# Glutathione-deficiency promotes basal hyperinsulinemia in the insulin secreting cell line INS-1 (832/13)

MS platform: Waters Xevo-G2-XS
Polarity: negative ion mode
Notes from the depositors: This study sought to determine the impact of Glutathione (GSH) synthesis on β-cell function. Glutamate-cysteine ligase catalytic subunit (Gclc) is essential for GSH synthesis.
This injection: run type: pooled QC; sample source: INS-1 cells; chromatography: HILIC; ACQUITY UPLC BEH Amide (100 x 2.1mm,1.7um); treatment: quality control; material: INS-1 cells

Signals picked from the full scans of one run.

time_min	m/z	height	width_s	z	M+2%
1.91	797.581	7.0e3	14	-	-
1.92	825.552	1.4e4	14	-	-
1.92	823.562	8.7e3	21	-	-
1.92	719.472	6.3e3	5	-	-
1.93	256.237	1.5e4	23	-	-
1.94	232.925	1.2e4	3	-	-
1.95	726.509	1.6e4	3	-	-
1.95	782.557	1.1e4	7	-	-
1.95	858.616	6.4e3	10	1	-
1.95	836.554	6.0e3	10	-	-
1.96	243.179	9.2e3	10	-	-
1.96	858.612	5.8e3	2	1	-
1.97	281.247	1.7e4	19	-	-
1.97	256.958	6.6e3	4	-	-
1.97	217.001	6.1e3	9	-	-
1.97	755.537	5.7e3	9	-	-
1.98	813.545	8.2e3	8	-	-
1.98	265.146	6.6e3	6	-	-
1.99	499.291	1.2e4	14	1	-
1.99	559.300	5.9e3	20	1	-
2.00	557.285	1.9e4	21	1	-
2.00	900.589	7.1e3	31	-	-
2.00	822.574	1.1e4	7	-	-
2.00	847.600	1.1e4	23	-	-
2.00	727.518	7.7e3	11	-	-
2.00	732.503	6.1e3	6	-	-
2.00	660.464	5.9e3	11	-	-
2.01	898.580	5.9e3	4	1	-
2.01	759.569	8.5e3	29	-	-
2.02	256.962	7.0e3	2	-	-
2.02	713.487	7.7e3	4	-	-
2.02	165.065	7.7e3	27	-	-
2.02	674.478	7.4e3	3	-	-
2.02	732.494	5.9e3	4	-	-
2.03	701.499	1.1e4	46	-	-
2.03	734.483	6.9e3	4	1	-
2.03	719.527	5.9e3	3	-	-
2.03	533.286	2.2e4	19	-	-
2.03	719.537	6.5e3	6	-	-
2.05	498.288	4.3e4	12	-	-
